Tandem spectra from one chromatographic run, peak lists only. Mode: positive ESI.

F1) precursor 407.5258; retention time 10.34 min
135.002 777
149.027 888
150.024 758
161.096 888
165.088 796
172.115 796
193.957 906
215.145 870
242.275 758
264.165 870
265.197 758
270.976 814
273.185 777
281.133 832
325.148 777
333.269 777
341.120 980
347.290 999

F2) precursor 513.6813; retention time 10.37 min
133.083 340
158.963 414
224.164 348
242.925 548
286.311 318
306.886 318
333.113 325
379.911 333
426.152 311
442.872 399
447.919 311
471.102 525
510.265 325
510.344 362
510.557 496
510.592 311
510.849 999
511.357 422

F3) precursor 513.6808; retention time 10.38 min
46.968 278
217.087 235
226.950 720
243.143 278
243.940 432
445.153 264
449.318 231
471.101 466
473.100 999
483.308 235
510.353 341
510.562 245
510.839 235
510.881 221
511.284 336
511.340 600
511.571 514
512.016 240

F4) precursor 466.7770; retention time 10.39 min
129.985 404
132.016 251
151.002 251
158.962 258
172.115 437
214.055 238
219.138 278
243.941 271
283.182 423
290.138 258
341.208 377
427.277 437
430.252 298
438.350 284
453.003 344
463.275 265
463.784 265
464.301 999

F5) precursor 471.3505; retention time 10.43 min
116.053 160
121.103 80
145.106 82
172.113 258
173.018 92
200.956 96
285.195 97
343.259 87
360.001 77
397.159 82
407.305 99
425.283 80
427.286 108
429.313 165
468.306 85
468.651 85
469.315 97
469.385 999

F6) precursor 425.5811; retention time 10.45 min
156.994 694
215.262 779
228.267 779
288.920 999
311.294 796
317.283 626
318.208 593
339.253 762
345.164 660
351.274 762
359.216 813
361.686 644
377.261 965
423.242 813

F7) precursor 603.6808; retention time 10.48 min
128.953 316
137.096 345
175.954 299
185.136 683
209.056 281
226.948 568
265.963 488
279.196 287
298.920 253
308.133 270
375.251 264
377.169 258
401.940 551
430.906 264
441.316 258
462.231 350
583.401 281
601.466 999

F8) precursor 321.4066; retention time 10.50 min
136.073 383
137.056 478
154.067 521
158.089 404
160.110 415
184.898 415
185.884 372
196.114 383
262.136 436
273.156 531
279.187 861
280.192 489
282.033 468
283.100 425
292.145 584
305.120 425
319.136 999
319.167 425

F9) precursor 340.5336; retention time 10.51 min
133.086 877
163.090 771
184.890 649
206.936 771
215.085 719
270.313 999
301.212 684
303.277 614
326.181 929
338.335 666

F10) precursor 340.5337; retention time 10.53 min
49.055 788
155.178 807
180.071 999
185.128 711
200.144 903
203.069 845
205.119 845
301.219 788
326.168 653
326.177 576

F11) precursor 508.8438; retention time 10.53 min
135.002 206
168.000 197
170.194 206
172.141 206
221.167 185
226.951 206
245.118 185
327.219 206
335.180 193
371.166 282
373.223 234
403.777 189
421.285 197
423.173 226
441.294 890
442.295 548
443.318 230
507.329 999

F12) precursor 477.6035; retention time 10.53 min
117.051 435
149.092 435
169.157 489
172.112 457
226.956 425
243.299 542
270.982 435
320.862 457
348.239 489
376.362 510
411.291 446
441.304 945
442.276 648
459.280 446
474.372 446
474.823 797
475.098 999
475.375 903

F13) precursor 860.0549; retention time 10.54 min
221.111 40
226.953 41
306.119 45
433.015 40
441.298 999
442.298 247
443.308 48
459.307 42

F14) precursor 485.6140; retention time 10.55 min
129.991 139
196.976 137
226.950 214
227.127 132
265.970 132
352.892 143
353.924 184
401.227 150
441.300 999
442.301 803
443.306 205
480.551 123
481.262 312
481.555 341
482.268 253
482.531 221
482.560 469
483.335 214

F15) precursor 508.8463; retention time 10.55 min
135.040 157
155.057 179
185.041 147
211.196 163
226.948 144
254.286 310
289.184 153
307.896 138
328.822 166
371.165 398
427.260 188
439.149 188
441.300 999
442.294 191
444.303 222
476.329 144
507.262 153
507.325 996

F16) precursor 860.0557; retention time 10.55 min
226.952 41
441.298 999
442.301 379
443.301 60

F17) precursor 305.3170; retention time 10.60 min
129.985 905
229.194 546
230.192 734
303.114 655
303.182 999
303.239 734

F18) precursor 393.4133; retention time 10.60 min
90.007 999
127.143 886
130.162 717
229.080 754
335.289 886
336.295 754
354.901 942
377.385 735
391.159 942
391.204 792
391.248 773

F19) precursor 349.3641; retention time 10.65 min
165.167 489
213.009 433
272.975 455
277.168 566
282.199 411
317.658 510
347.140 999
347.180 289
347.217 633
347.259 399
347.363 444

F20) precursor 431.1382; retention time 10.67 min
158.963 223
161.018 68
167.008 71
172.114 111
173.079 86
226.950 999
253.869 73
294.933 83
301.239 69
309.289 69
311.293 249
363.919 73
383.197 74
411.351 89
413.249 96
415.250 97
428.335 73
429.314 145

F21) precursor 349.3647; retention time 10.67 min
61.908 768
158.957 730
160.139 999
197.202 768
279.123 711
318.091 711
333.234 768
347.066 807
347.151 711
347.207 845
347.325 768

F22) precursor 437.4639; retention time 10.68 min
172.113 699
177.165 350
227.952 400
242.279 370
252.883 500
301.174 380
303.890 400
315.157 350
320.861 360
331.178 370
371.165 999
371.963 460
372.159 260
419.383 360
434.224 470
435.195 589
435.305 420

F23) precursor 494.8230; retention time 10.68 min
158.965 314
199.162 145
226.949 999
232.977 142
266.103 152
269.139 145
315.164 135
362.928 257
427.300 142
430.906 192
435.270 165
453.809 149
455.130 186
491.409 138
492.306 149
493.229 149
493.262 142
493.308 223

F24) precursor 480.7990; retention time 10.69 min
167.016 41
226.177 47
232.978 50
315.157 53
373.707 41
411.121 41
441.298 999
442.302 359
443.304 119
447.062 42
479.238 63
479.269 69

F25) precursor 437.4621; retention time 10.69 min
90.976 702
159.118 827
171.004 593
184.891 593
267.295 562
271.314 702
272.909 733
284.990 577
298.992 968
299.867 733
300.084 624
315.161 999
317.060 796
323.121 562
371.160 609
388.908 718
435.303 562
435.403 749

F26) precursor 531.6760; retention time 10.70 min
122.091 363
166.087 369
211.109 280
226.948 999
233.102 394
270.974 331
276.160 324
279.190 598
305.182 350
361.154 331
400.365 356
424.692 324
431.918 293
457.244 356
465.908 312
521.873 324
529.394 503
529.813 560

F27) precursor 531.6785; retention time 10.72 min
127.109 723
133.084 414
226.951 942
239.201 390
243.938 650
261.106 414
264.163 414
291.238 414
321.252 447
363.168 439
379.243 455
453.814 455
487.401 471
525.294 406
527.421 666
529.391 999
529.815 633
529.894 439

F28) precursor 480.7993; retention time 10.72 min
338.152 42
373.715 44
441.298 999
442.300 238
443.309 66

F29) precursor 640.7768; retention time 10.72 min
135.067 232
158.965 399
226.951 560
264.218 237
283.263 999
284.269 262
291.170 293
303.935 242
309.237 293
311.289 515
413.262 242
456.352 303
489.906 252
603.368 459
611.450 267
624.397 247
637.372 232
638.511 489

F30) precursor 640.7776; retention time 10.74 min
111.041 341
145.104 300
197.110 347
226.964 552
268.990 300
283.260 999
291.191 276
359.251 288
379.906 300
437.892 288
441.316 429
471.094 394
528.056 311
538.429 288
637.447 464
637.487 400
637.960 294
638.607 376

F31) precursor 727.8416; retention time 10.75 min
153.054 509
167.003 489
201.122 500
219.089 480
259.098 470
268.961 460
278.180 489
287.151 509
306.194 500
311.925 715
312.120 480
321.240 881
328.231 489
357.150 558
418.248 539
427.301 529
474.420 500
685.446 999

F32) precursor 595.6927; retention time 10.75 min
138.029 455
149.090 500
167.101 455
173.082 789
184.060 544
227.205 522
259.200 500
277.183 533
290.187 522
301.212 489
407.238 566
441.302 455
525.283 800
527.282 566
529.378 522
593.422 633
593.439 999
593.527 466

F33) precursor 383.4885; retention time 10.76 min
150.129 549
225.962 512
239.137 662
251.185 687
252.869 599
273.035 662
283.100 524
293.085 487
293.173 474
313.147 574
313.207 462
317.213 487
321.151 462
342.225 462
349.261 611
368.171 537
371.239 500
381.302 999

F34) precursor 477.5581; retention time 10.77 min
141.127 177
182.009 170
195.115 166
196.995 236
216.128 229
240.120 166
251.091 147
270.971 166
291.275 170
328.152 162
345.165 184
364.899 162
441.299 999
442.318 217
459.272 162
474.407 162
475.091 147
475.372 273

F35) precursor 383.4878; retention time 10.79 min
111.032 380
158.973 537
175.920 372
176.102 438
184.033 355
184.890 363
195.062 297
217.106 495
279.104 289
295.050 363
311.260 405
327.093 429
343.047 413
365.379 314
381.135 297
381.295 438
381.336 999
381.945 322

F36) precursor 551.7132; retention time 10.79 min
130.157 589
150.129 331
152.081 331
194.127 761
209.113 702
226.145 338
239.125 583
243.939 529
263.159 787
287.081 344
303.267 821
384.301 377
474.409 999
475.400 490
492.536 331
503.406 324
546.818 444
549.336 430

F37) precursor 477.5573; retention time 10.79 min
141.132 203
196.998 212
206.987 180
223.124 216
270.313 198
341.210 198
406.966 207
429.158 184
440.450 203
441.298 999
459.294 249
474.295 203
474.477 221
474.813 272
475.102 331
475.339 207
475.494 216
475.795 207

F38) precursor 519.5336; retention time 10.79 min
239.236 222
306.129 222
309.109 218
375.113 205
383.892 257
403.338 218
419.287 218
423.158 244
441.298 999
442.295 371
448.284 249
455.312 284
477.311 916
503.311 214
517.200 275
517.286 393
517.372 746
517.471 209

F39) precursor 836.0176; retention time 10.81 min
226.950 999
245.153 113
308.955 113
359.256 108
421.233 121
423.363 111
430.909 142
434.305 113
441.298 142
469.291 115
498.912 111
563.435 121
566.889 280
634.870 363
702.868 551
771.502 129
772.491 129
817.591 146

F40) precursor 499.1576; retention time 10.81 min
90.978 95
158.964 325
203.139 99
226.951 999
294.936 181
362.933 159
388.849 107
430.910 91
441.294 144
455.319 305
456.308 142
461.164 95
463.277 95
466.331 117
496.303 91
496.400 93
496.541 105
497.326 152

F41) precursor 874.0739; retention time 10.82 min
161.133 116
226.950 255
362.923 120
368.428 116
410.348 116
438.511 142
441.297 999
441.357 164
442.297 375
454.513 107
455.308 759
456.316 403
457.270 238
471.105 170
531.387 199
531.423 140
683.284 129
870.564 120

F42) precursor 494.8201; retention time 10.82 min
90.977 252
158.963 596
207.099 252
226.951 623
271.319 306
294.942 317
333.203 242
360.010 231
430.912 242
441.307 285
455.310 999
456.124 301
456.153 252
457.323 301
461.408 258
492.273 413
492.305 354
493.309 387

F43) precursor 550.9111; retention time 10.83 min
130.157 179
161.138 213
177.107 186
194.122 236
239.125 355
242.921 226
253.218 272
285.015 176
303.274 186
307.816 209
413.243 169
417.180 159
474.409 159
477.398 315
485.355 999
547.373 249
548.381 448
549.368 199

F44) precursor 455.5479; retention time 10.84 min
95.085 893
141.125 635
151.096 635
176.023 817
226.253 605
265.948 605
267.283 635
301.175 681
330.980 847
373.163 621
386.178 605
391.252 696
419.255 847
444.241 757
452.519 696
453.260 651
453.296 999
453.527 727

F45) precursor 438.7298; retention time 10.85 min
104.985 596
162.910 551
165.010 611
172.115 551
186.225 522
201.159 686
214.254 984
242.271 582
250.191 760
270.327 715
295.098 626
300.964 522
315.173 537
342.093 715
371.163 999
388.388 582
403.362 537
436.235 611

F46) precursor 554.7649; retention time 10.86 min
123.114 144
150.132 102
207.173 205
208.195 106
225.221 139
227.215 97
235.198 109
253.214 344
254.224 146
457.511 101
477.395 999
478.395 512
492.562 123
509.415 167
551.351 238
551.633 196
552.349 155
552.616 205

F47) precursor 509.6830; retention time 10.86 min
151.114 356
155.117 241
172.115 230
178.176 217
207.175 325
217.192 528
218.193 308
235.203 843
253.215 999
254.218 227
303.270 268
439.149 230
441.297 776
442.301 322
471.111 379
477.396 491
507.327 647
507.807 244

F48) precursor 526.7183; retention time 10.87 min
107.084 98
165.164 91
189.161 96
207.173 203
208.178 115
217.192 174
225.221 145
235.205 251
236.216 92
253.215 480
254.217 147
477.393 999
478.395 405
479.404 117
509.414 128
510.427 84
523.605 106
524.606 102

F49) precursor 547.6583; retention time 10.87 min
130.163 396
150.130 431
184.892 448
230.925 353
282.321 422
291.229 379
317.214 482
381.150 362
411.131 370
442.296 439
481.261 999
482.268 534
492.545 353
503.359 353
504.387 353
545.276 422
545.390 517
545.422 887

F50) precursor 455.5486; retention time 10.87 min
171.005 586
173.093 532
186.892 478
204.087 434
226.260 488
320.874 423
323.223 434
368.910 445
369.028 510
372.176 456
411.265 445
411.337 467
413.276 467
441.374 586
453.213 999
453.302 944
453.358 423
453.388 500

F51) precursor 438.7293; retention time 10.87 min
106.968 366
121.102 366
142.158 384
144.004 419
158.966 357
184.888 473
186.887 473
214.255 375
226.951 357
232.991 473
251.000 491
270.314 410
301.144 401
315.143 401
353.046 393
371.162 999
408.771 482
436.479 401

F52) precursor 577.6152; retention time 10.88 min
189.173 60
190.097 60
433.202 127
434.271 160
435.252 229
441.300 71
444.020 81
448.227 66
507.275 194
508.291 93
535.271 999
535.514 76
536.272 593
537.280 77
549.332 63
574.451 61
575.374 87
575.415 132

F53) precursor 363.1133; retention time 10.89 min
117.118 98
158.962 580
160.967 76
204.819 78
226.950 999
261.178 82
275.111 72
322.012 78
342.002 88
360.253 88
360.374 74
361.153 65
361.232 237

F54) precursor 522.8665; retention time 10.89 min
105.071 283
123.116 260
133.098 283
137.136 330
165.092 242
187.146 237
235.204 335
253.218 562
270.318 400
442.306 265
455.311 743
456.325 302
477.394 999
519.356 251
520.274 251
520.579 288
521.251 353
521.348 339

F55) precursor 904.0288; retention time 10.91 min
226.951 848
362.928 324
430.911 258
441.297 212
459.217 336
460.215 251
498.899 258
515.243 426
516.248 310
575.267 938
576.269 402
577.272 214
593.278 234
634.874 336
661.302 999
662.306 392
702.860 271
770.859 251

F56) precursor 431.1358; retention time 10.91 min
149.022 208
158.962 256
167.031 78
207.103 72
226.950 999
232.976 60
252.873 56
260.025 58
265.119 56
311.292 100
388.209 62
391.386 54
415.256 62
428.229 54
428.377 81
429.234 68
429.322 199
429.399 58

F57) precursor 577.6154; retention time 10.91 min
158.969 193
174.115 175
438.520 189
441.298 270
442.300 291
464.242 217
474.847 193
490.962 175
507.281 179
510.559 200
534.252 238
535.273 999
536.274 340
536.567 603
537.275 333
575.037 179
575.360 249
575.427 838

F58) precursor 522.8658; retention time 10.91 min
151.109 136
184.890 260
226.950 139
235.201 158
253.212 288
270.315 334
279.195 136
320.865 269
347.184 158
368.337 161
426.173 152
441.304 158
455.315 999
456.315 449
477.426 148
518.342 142
520.571 294
521.334 210

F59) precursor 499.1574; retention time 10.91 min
90.979 66
158.961 134
171.011 68
176.018 69
226.950 999
294.949 118
315.166 97
362.927 183
388.848 86
427.356 68
455.311 815
456.315 380
457.320 125
463.287 93
463.788 89
496.377 77
497.305 83
497.385 86

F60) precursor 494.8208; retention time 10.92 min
90.975 60
123.118 77
226.949 385
230.124 61
242.287 70
251.158 67
275.345 57
294.945 60
315.162 57
362.922 102
365.156 58
455.314 999
456.317 321
491.530 90
492.538 92
492.797 72
493.248 97
493.306 97

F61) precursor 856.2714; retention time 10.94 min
158.959 119
175.169 98
226.950 285
229.156 86
237.081 81
294.958 83
430.908 93
438.502 316
439.506 95
441.296 999
442.298 230
455.309 84
583.879 104
651.871 101
719.848 137
787.823 90
848.883 83
853.562 128

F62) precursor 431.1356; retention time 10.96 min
141.168 76
149.022 92
158.966 86
177.038 71
185.885 102
199.169 57
204.084 79
209.045 70
226.951 999
227.952 126
293.178 88
307.191 62
307.223 67
311.288 82
312.297 70
388.363 79
428.283 87
429.319 92

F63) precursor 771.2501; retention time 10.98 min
134.090 154
226.952 999
227.954 151
233.171 176
293.219 165
321.170 148
353.301 165
362.928 162
362.984 157
430.910 322
498.905 344
566.886 277
567.894 204
702.855 151
721.536 151
735.487 187
768.628 187
769.617 227

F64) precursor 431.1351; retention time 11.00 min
120.080 91
149.025 145
158.962 161
187.059 85
189.047 93
215.179 89
226.952 999
229.229 83
290.183 85
294.940 125
296.077 89
312.301 89
363.155 89
386.330 89
428.719 91
429.167 99
429.209 179
429.319 278

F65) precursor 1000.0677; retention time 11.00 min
226.949 331
430.916 246
558.227 289
588.240 276
601.213 199
615.226 342
616.238 999
617.238 260
644.262 344
645.264 177
671.252 215
702.275 458
703.280 294
704.275 254
731.265 212
785.316 172
981.540 175
982.537 278

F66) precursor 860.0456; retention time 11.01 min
90.979 105
226.952 285
289.961 90
303.993 97
306.896 90
315.155 113
332.271 92
428.290 90
438.504 314
441.297 999
442.302 157
454.851 96
455.315 94
456.342 107
487.956 94
583.882 129
776.548 125
857.481 102

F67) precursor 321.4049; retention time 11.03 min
160.118 999
197.111 555
212.239 619
241.164 698
252.955 745
255.155 571
279.201 714
281.209 841
282.071 587
319.127 650
319.221 809

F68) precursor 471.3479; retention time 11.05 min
116.051 531
117.060 309
128.145 309
130.995 269
147.079 280
158.962 345
172.114 999
175.025 315
175.098 286
226.958 309
265.964 298
268.029 543
286.029 269
413.127 274
468.303 964
469.293 596
469.386 356
471.345 397

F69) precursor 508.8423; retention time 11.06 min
112.052 240
136.108 245
169.158 264
183.066 235
254.282 245
279.234 348
286.313 230
307.091 264
309.988 230
342.278 294
391.209 279
441.293 392
461.302 245
464.546 245
469.327 328
469.383 250
506.567 416
507.324 999

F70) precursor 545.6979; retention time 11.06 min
124.089 840
208.988 796
227.131 666
245.103 637
263.166 695
275.199 738
379.931 796
406.959 796
407.164 709
441.292 738
473.305 637
481.260 999
486.063 796
503.386 767
504.400 695
529.357 666
543.284 796
543.403 695

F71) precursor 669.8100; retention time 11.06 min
150.125 429
226.952 569
283.261 593
284.260 236
311.291 999
312.301 381
353.166 256
362.919 396
389.252 265
447.906 241
506.569 236
535.907 261
626.350 236
634.909 265
666.533 285
667.331 236
667.406 540
667.454 352

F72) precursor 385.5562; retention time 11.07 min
116.059 71
117.067 84
129.053 55
132.958 71
144.080 999
145.083 213
183.999 56
184.888 55
190.121 74
242.287 186
250.994 59
257.060 76
265.128 59
321.229 59
324.322 58
343.136 56
371.234 69
383.309 140

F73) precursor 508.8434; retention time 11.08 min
158.967 206
218.108 192
226.954 203
254.286 391
255.289 168
256.295 258
261.133 168
277.144 175
282.320 178
287.139 175
353.263 164
357.219 189
441.298 555
442.325 210
471.105 286
493.292 192
505.422 203
507.324 999

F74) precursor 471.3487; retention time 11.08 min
116.052 674
144.074 225
172.115 999
173.111 265
226.951 315
265.959 394
286.033 300
371.701 290
389.067 290
417.245 265
427.280 215
433.369 220
468.302 215
468.793 250
469.245 405
469.296 570
469.325 449
469.389 484

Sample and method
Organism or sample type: Cyanobacteria
Mass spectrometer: maXis
Preparation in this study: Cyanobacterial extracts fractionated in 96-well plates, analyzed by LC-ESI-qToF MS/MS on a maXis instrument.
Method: LC-ESI-qToF MS/MS, maXis
Dataset: Cyanobacteria
Accession: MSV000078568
